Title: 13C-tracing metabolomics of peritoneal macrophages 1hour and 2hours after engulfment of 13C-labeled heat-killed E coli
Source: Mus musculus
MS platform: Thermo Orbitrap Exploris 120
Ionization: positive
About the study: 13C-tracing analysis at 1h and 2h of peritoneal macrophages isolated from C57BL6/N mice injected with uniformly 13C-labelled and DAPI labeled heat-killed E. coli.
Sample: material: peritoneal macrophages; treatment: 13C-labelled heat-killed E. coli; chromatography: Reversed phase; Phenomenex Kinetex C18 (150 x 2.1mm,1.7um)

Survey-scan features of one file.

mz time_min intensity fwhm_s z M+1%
102.536 4.04 2.6e5 6 - -
199.013 4.04 1.2e5 14 - -
261.465 4.04 9.3e4 5 - -
127.457 4.04 8.9e4 6 - -
88.004 4.04 7.4e4 3 - -
135.945 4.04 6.7e4 8 - -
193.504 4.04 6.2e4 3 - -
90.507 4.05 1.2e6 1 - -
110.023 4.05 6.3e5 4 - -
109.524 4.05 3.4e5 9 - -
120.526 4.05 9.2e4 4 - -
254.949 4.05 8.7e4 9 - -
184.989 4.05 8.2e4 7 - -
142.956 4.05 5.7e4 2 - -
156.966 4.05 8.3e5 16 - -
217.998 4.05 4.3e5 14 - -
141.983 4.05 2.2e5 3 - -
89.011 4.05 1.8e5 9 - -
169.998 4.05 1.8e5 15 - -
236.939 4.05 1.5e5 12 - -
187.957 4.05 1.2e5 5 - -
177.975 4.05 1.1e5 6 - -
175.977 4.05 7.9e4 8 - -
206.434 4.05 7.7e4 1 - -
173.958 4.05 7.3e4 7 - -
300.921 4.05 5.4e4 2 - -
148.977 4.06 8.9e5 21 - -
219.019 4.06 2.6e5 16 - -
143.959 4.06 1.4e5 1 - -
194.982 4.06 1.1e5 13 - -
313.929 4.06 7.9e4 5 - -
117.025 4.06 4.8e4 4 - -
128.951 4.06 1.4e6 18 - -
130.967 4.06 1.3e6 19 1 4
303.884 4.06 3.9e5 12 - -
480.717 4.06 9.0e4 2 - -
260.924 4.06 5.6e4 5 - -
115.979 4.06 5.1e4 2 - -
111.522 4.06 1.0e6 4 - -
276.897 4.06 7.6e5 26 - -
174.977 4.06 1.7e5 15 - -
426.798 4.06 9.3e4 8 - -
220.936 4.06 7.0e4 2 - -
141.962 4.06 6.9e4 5 - -
160.960 4.06 5.9e4 9 - -
167.986 4.06 5.2e4 2 - -
81.521 4.07 9.8e5 6 - -
100.014 4.07 2.0e5 2 - -
214.004 4.07 1.4e5 16 - -
308.887 4.07 1.0e5 7 - -
170.981 4.07 9.7e4 3 - -
96.515 4.07 6.4e4 2 - -
113.030 4.07 5.3e4 1 - -
110.018 4.07 4.9e5 5 - -
154.992 4.07 3.5e5 1 - -
182.988 4.07 3.0e5 2 - -
158.965 4.07 2.4e5 2 - -
187.960 4.07 2.3e5 9 - -
162.998 4.07 1.4e5 9 - -
154.994 4.07 1.3e5 4 - -
101.012 4.07 1.1e5 4 - -
163.940 4.07 8.4e4 4 - -
69.495 4.07 7.9e4 1 - -
100.112 4.07 5.7e4 2 - -
143.959 4.08 1.6e5 4 - -
202.012 4.08 1.1e5 3 - -
86.006 4.08 7.6e4 6 - -
218.982 4.08 6.3e4 6 - -
73.532 4.08 1.8e5 6 - -
281.876 4.08 6.7e4 4 - -
188.960 4.08 5.9e4 5 - -
100.014 4.09 2.0e5 1 - -
138.495 4.09 1.0e5 8 - -
69.494 4.09 7.6e4 3 - -
183.021 4.09 7.1e4 6 - -
74.060 4.09 7.1e4 4 - -
249.957 4.09 5.9e4 3 - -
332.887 4.09 5.4e4 2 - -
184.986 4.09 1.3e6 2 - -
78.500 4.09 9.3e4 4 - -
170.981 4.09 7.5e4 3 - -
193.989 4.09 7.4e4 10 - -
120.526 4.09 7.1e4 4 - -
135.970 4.09 6.8e4 9 - -
215.440 4.10 7.0e4 5 - -
141.984 4.10 1.6e5 2 - -
120.037 4.10 8.0e4 2 - -
221.994 4.10 7.7e4 7 - -
202.971 4.10 7.0e4 8 - -
288.919 4.10 5.7e4 2 - -
255.939 4.10 5.2e4 3 - -
90.507 4.10 1.3e6 3 - -
120.026 4.10 1.1e5 3 - -
72.937 4.10 1.0e5 3 - -
201.999 4.10 4.8e4 2 - -
184.986 4.11 1.1e6 1 - -
115.964 4.11 8.0e5 15 - -
182.988 4.11 2.7e5 2 - -
131.035 4.11 1.5e5 2 - -
174.957 4.11 7.5e4 5 - -
190.967 4.11 7.3e4 4 - -
69.495 4.11 6.9e4 4 - -
201.975 4.11 6.2e4 9 - -
280.892 4.11 6.0e4 6 - -
175.090 4.11 5.6e4 5 - -
88.076 4.11 4.6e4 2 - -
249.939 4.11 4.6e4 2 - -
481.982 4.11 6.0e4 3 - -
112.024 4.11 4.9e4 2 - -
120.037 4.12 8.0e4 4 - -
99.015 4.12 7.3e4 3 - -
156.991 4.12 6.8e5 9 - -
154.994 4.12 1.1e5 7 - -
190.993 4.12 9.9e4 14 - -
78.500 4.12 9.3e4 10 - -
163.984 4.12 8.1e4 8 - -
154.979 4.12 8.1e4 5 - -
297.243 4.12 5.4e4 5 - -
163.940 4.12 4.6e4 2 - -
68.993 4.13 1.4e6 2 - -
316.891 4.13 5.8e4 12 - -
100.014 4.13 2.3e5 2 - -
162.998 4.13 1.4e5 10 - -
96.011 4.13 5.6e4 2 - -
184.986 4.14 1.1e6 1 - -
120.025 4.14 7.0e4 2 - -
202.011 4.14 6.9e4 3 - -
153.139 4.14 6.9e4 5 - -
269.211 4.14 5.8e4 6 - -
250.973 4.14 5.6e4 4 - -
394.788 4.14 5.1e4 4 - -
117.025 4.14 5.0e4 6 - -
143.959 4.14 1.4e5 3 - -
86.006 4.14 8.7e4 3 - -
109.516 4.14 7.1e4 5 - -
111.549 4.15 8.3e4 8 - -
87.506 4.15 5.8e4 3 - -
116.962 4.15 5.0e4 2 - -
281.876 4.15 4.8e4 3 - -
184.986 4.15 1.1e6 1 - -
133.975 4.15 1.2e5 4 - -
92.006 4.15 6.5e4 8 - -
263.865 4.15 5.6e4 4 - -
199.001 4.15 5.5e4 9 - -
173.979 4.15 5.1e4 2 - -
308.887 4.15 5.1e4 2 - -
98.510 4.15 3.9e5 3 - -
100.014 4.15 2.0e5 2 - -
158.957 4.15 7.2e4 5 - -
275.960 4.15 6.5e4 15 - -
139.018 4.15 5.5e4 3 - -
172.018 4.15 5.2e4 4 - -
90.507 4.16 8.9e5 3 - -
99.514 4.16 1.9e5 4 - -
135.945 4.16 5.9e4 4 - -
69.994 4.16 6.8e4 5 - -
113.519 4.16 5.9e4 4 - -
121.966 4.16 4.9e4 10 - -
184.986 4.17 1.2e6 2 - -
119.029 4.17 2.0e5 4 - -
154.486 4.17 4.8e4 2 - -
158.964 4.17 1.3e5 4 - -
92.522 4.17 7.9e4 4 - -
89.003 4.17 7.0e4 2 - -
101.012 4.18 8.8e4 2 - -
69.495 4.18 8.6e4 2 - -
72.937 4.18 6.3e4 8 - -
136.463 4.18 5.6e4 2 - -
204.089 4.18 4.6e4 4 - -
182.993 4.19 6.9e4 6 - -
170.981 4.19 6.5e4 5 - -
318.792 4.19 5.9e4 9 - -
188.458 4.19 5.1e4 19 - -
90.507 4.19 1.0e6 5 - -
96.961 4.19 1.1e5 5 - -
99.015 4.19 9.0e4 3 - -
89.003 4.19 7.1e4 1 - -
83.039 4.19 7.1e4 3 - -
68.994 4.19 1.1e6 1 - -
81.521 4.19 8.5e5 4 - -
119.029 4.19 1.7e5 2 - -
79.018 4.19 1.6e5 2 - -
189.008 4.19 5.0e4 7 - -
184.985 4.20 9.3e5 1 - -
92.504 4.20 7.6e4 4 - -
88.076 4.20 6.1e4 17 - -
249.939 4.20 5.3e4 4 - -
114.972 4.20 1.4e5 8 - -
288.891 4.20 6.0e4 3 - -
235.960 4.20 5.4e4 4 - -
386.874 4.20 5.2e4 5 - -
187.126 4.20 5.0e4 9 - -
182.496 4.20 4.7e4 3 - -
238.928 4.21 1.1e5 24 - -
89.010 4.21 8.5e4 1 - -
300.920 4.21 7.4e4 2 - -
169.977 4.21 8.4e5 1 - -
113.017 4.21 4.3e5 11 - -
193.989 4.21 7.2e4 3 - -
247.468 4.21 6.1e4 2 - -
252.973 4.21 5.5e4 8 - -
314.850 4.22 5.6e4 3 - -
329.919 4.22 4.8e4 5 - -
68.993 4.22 1.2e6 3 - -
143.963 4.22 4.8e4 9 - -
143.959 4.23 1.3e5 4 - -
145.930 4.23 6.0e4 1 - -
109.524 4.23 2.1e5 3 - -
111.522 4.24 5.1e5 11 - -
119.029 4.24 1.5e5 2 - -
69.495 4.24 7.1e4 7 - -
74.060 4.24 6.6e4 6 - -
206.938 4.24 5.6e4 19 - -
117.982 4.24 5.4e4 16 - -
161.970 4.24 1.3e5 9 - -
174.957 4.24 5.0e4 4 - -
201.466 4.24 4.7e4 3 - -
210.933 4.24 5.9e4 16 - -
154.986 4.25 5.0e4 4 - -
173.960 4.25 4.7e4 15 - -
151.937 4.25 4.6e4 16 - -
143.959 4.25 1.0e5 2 - -
119.029 4.26 1.8e5 10 - -
91.028 4.26 1.4e5 7 - -
269.211 4.26 5.0e4 7 - -
176.950 4.26 4.9e4 2 - -
89.011 4.26 1.2e5 4 - -
120.037 4.26 6.7e4 2 - -
120.026 4.26 6.1e4 6 - -
190.967 4.26 6.1e4 13 - -
89.003 4.26 5.1e4 5 - -
68.993 4.27 1.1e6 1 - -
184.986 4.27 8.8e5 6 - -
126.987 4.27 8.9e4 19 - -
226.955 4.27 5.2e4 4 - -
303.904 4.27 7.7e4 12 - -
181.988 4.27 5.2e4 5 - -
154.994 4.28 1.1e5 3 - -
118.528 4.28 1.4e6 2 - -
156.991 4.28 3.8e5 1 - -
143.959 4.28 1.1e5 2 - -
331.916 4.28 5.0e4 7 - -
171.993 4.28 1.3e6 5 - -
68.993 4.28 1.2e6 3 - -
101.012 4.28 9.3e4 6 - -
113.966 4.28 8.9e4 6 - -
154.994 4.28 6.2e4 2 - -
158.966 4.28 5.4e4 3 - -
288.892 4.28 4.9e4 5 - -
234.957 4.29 2.9e5 41 - -
100.014 4.29 2.6e5 8 - -
90.507 4.29 6.6e5 1 - -
156.991 4.29 3.4e5 2 - -
125.530 4.29 7.9e4 5 - -
78.500 4.29 7.5e4 2 - -
141.955 4.29 4.8e4 1 - -
112.520 4.30 1.7e5 7 - -
174.957 4.30 4.7e4 3 - -
109.524 4.30 1.5e5 6 - -
97.969 4.30 1.0e5 9 - -
163.984 4.30 5.6e4 8 - -
154.986 4.30 4.7e4 2 - -
172.996 4.31 5.5e4 4 - -
89.003 4.31 4.6e4 4 - -
118.528 4.31 1.4e6 1 - -
182.991 4.31 8.4e4 2 - -
78.500 4.31 6.0e4 3 - -
87.506 4.31 5.8e4 4 - -
100.510 4.32 1.3e6 2 - -
143.959 4.32 1.0e5 2 - -
269.248 4.32 4.9e4 17 - -
182.980 4.33 7.1e4 4 - -
90.507 4.33 8.0e5 9 - -
156.991 4.33 3.2e5 2 - -
114.972 4.33 1.1e5 15 - -
80.050 4.33 5.4e4 16 - -
281.876 4.33 4.7e4 13 - -
109.023 4.34 1.3e6 5 - -
100.014 4.34 2.0e5 3 - -
87.506 4.34 6.0e4 1 - -
118.528 4.34 1.2e6 3 - -
176.972 4.35 9.9e5 3 - -
84.081 4.35 8.1e5 3 - -
101.012 4.35 9.7e4 2 - -
68.993 4.36 9.8e5 4 - -
182.980 4.36 5.9e4 6 - -
120.526 4.36 6.6e4 12 - -
288.893 4.37 6.0e4 2 - -
116.962 4.37 5.1e4 16 - -
201.991 4.37 4.7e4 12 - -
184.986 4.37 6.8e5 6 - -
143.959 4.37 1.0e5 4 - -
71.029 4.37 5.4e4 3 - -
84.081 4.37 7.0e5 1 - -
91.028 4.37 1.2e5 14 - -
182.990 4.37 6.3e4 13 - -
101.011 4.38 8.7e4 4 - -
195.102 4.38 9.2e4 20 - -
89.003 4.38 5.0e4 2 - -
181.996 4.39 1.1e5 7 - -
68.993 4.39 9.4e5 2 - -
91.505 4.39 2.7e5 5 - -
236.957 4.39 4.9e4 6 - -
100.510 4.40 1.2e6 2 - -
118.528 4.40 1.2e6 4 - -
99.015 4.40 4.9e4 1 - -
186.956 4.41 1.3e6 4 - -
161.970 4.41 8.7e4 7 - -
336.803 4.41 5.3e4 15 - -
83.061 4.41 5.0e4 8 - -
101.012 4.41 1.0e5 2 - -
112.520 4.42 1.2e5 9 - -
112.018 4.43 1.4e6 2 - -
91.505 4.43 2.9e5 3 - -
100.510 4.43 1.3e6 2 - -
176.972 4.43 8.5e5 2 - -
156.991 4.43 2.7e5 2 - -
102.509 4.44 8.6e4 2 - -
101.012 4.44 8.0e4 6 - -
100.014 4.44 2.1e5 9 - -
100.510 4.45 1.1e6 1 - -
77.999 4.45 1.4e6 7 - -
156.991 4.46 2.5e5 2 - -
81.521 4.47 8.7e5 3 - -
102.034 4.47 7.4e5 1 - -
119.029 4.47 1.3e5 7 - -
280.097 4.47 6.2e4 3 - -
87.004 4.47 1.4e6 5 - -
186.956 4.47 1.2e6 4 - -
100.510 4.48 1.1e6 2 - -
109.023 4.48 8.4e5 8 - -
90.507 4.48 6.7e5 11 - -
249.957 4.48 6.9e4 8 - -
87.506 4.48 5.0e4 3 - -
182.980 4.48 4.7e4 6 - -
118.528 4.49 1.0e6 3 - -
96.961 4.49 6.8e4 20 - -
102.034 4.50 7.3e5 3 - -
120.037 4.50 5.4e4 2 - -
68.993 4.51 8.2e5 5 - -
176.972 4.51 7.6e5 4 - -
154.992 4.51 6.7e4 3 - -
78.500 4.51 5.4e4 2 - -
184.986 4.51 6.5e5 8 - -
161.970 4.51 1.0e5 6 - -
120.536 4.51 5.2e4 2 - -
87.506 4.52 4.7e4 3 - -
186.956 4.53 1.1e6 8 - -
98.016 4.53 1.0e5 20 - -
89.011 4.53 8.9e4 10 - -
87.004 4.54 1.4e6 5 - -
102.034 4.54 6.2e5 6 - -
81.521 4.55 7.6e5 5 - -
156.991 4.55 1.9e5 2 - -
111.023 4.55 5.1e4 5 - -
119.029 4.56 9.6e4 2 - -
100.510 4.56 1.1e6 3 - -
171.993 4.57 5.3e5 4 - -
176.972 4.57 7.3e5 8 - -
118.528 4.58 8.6e5 2 - -
98.511 4.59 5.4e5 1 - -
68.994 4.60 7.2e5 1 - -
184.986 4.60 5.7e5 1 - -
119.029 4.60 9.8e4 5 - -
161.970 4.60 8.8e4 2 - -
91.505 4.60 2.4e5 15 - -
202.078 4.60 9.0e5 9 - -
87.505 4.60 4.8e4 5 - -
100.014 4.62 1.8e5 4 - -
101.012 4.62 6.3e4 1 - -
81.521 4.63 7.6e5 23 - -
161.969 4.63 9.0e4 2 - -
184.986 4.64 5.7e5 5 - -
100.014 4.64 1.8e5 2 - -
90.507 4.65 5.7e5 2 - -
101.011 4.65 8.7e4 2 - -
87.506 4.66 5.2e4 10 - -
156.991 4.66 1.6e5 7 - -
112.520 4.66 7.2e4 3 - -
100.510 4.67 1.2e6 21 - -
118.528 4.67 7.2e5 2 - -
70.013 4.67 2.5e5 15 - -
68.993 4.67 6.2e5 3 - -
115.964 4.67 2.4e5 5 - -
90.507 4.68 6.5e5 2 - -
87.004 4.68 1.4e6 5 - -
119.029 4.69 9.5e4 3 - -
118.528 4.70 7.7e5 5 - -
101.012 4.70 8.9e4 3 - -
184.986 4.71 5.6e5 3 - -
78.500 4.71 5.8e4 5 - -
186.956 4.72 9.4e5 5 - -
101.012 4.72 5.8e4 1 - -
68.993 4.72 6.2e5 2 - -
90.507 4.72 6.0e5 4 - -
176.972 4.73 6.2e5 5 - -
161.970 4.74 1.0e5 9 - -
89.011 4.74 5.5e4 8 - -
115.964 4.74 2.0e5 2 - -
112.520 4.74 6.6e4 7 - -
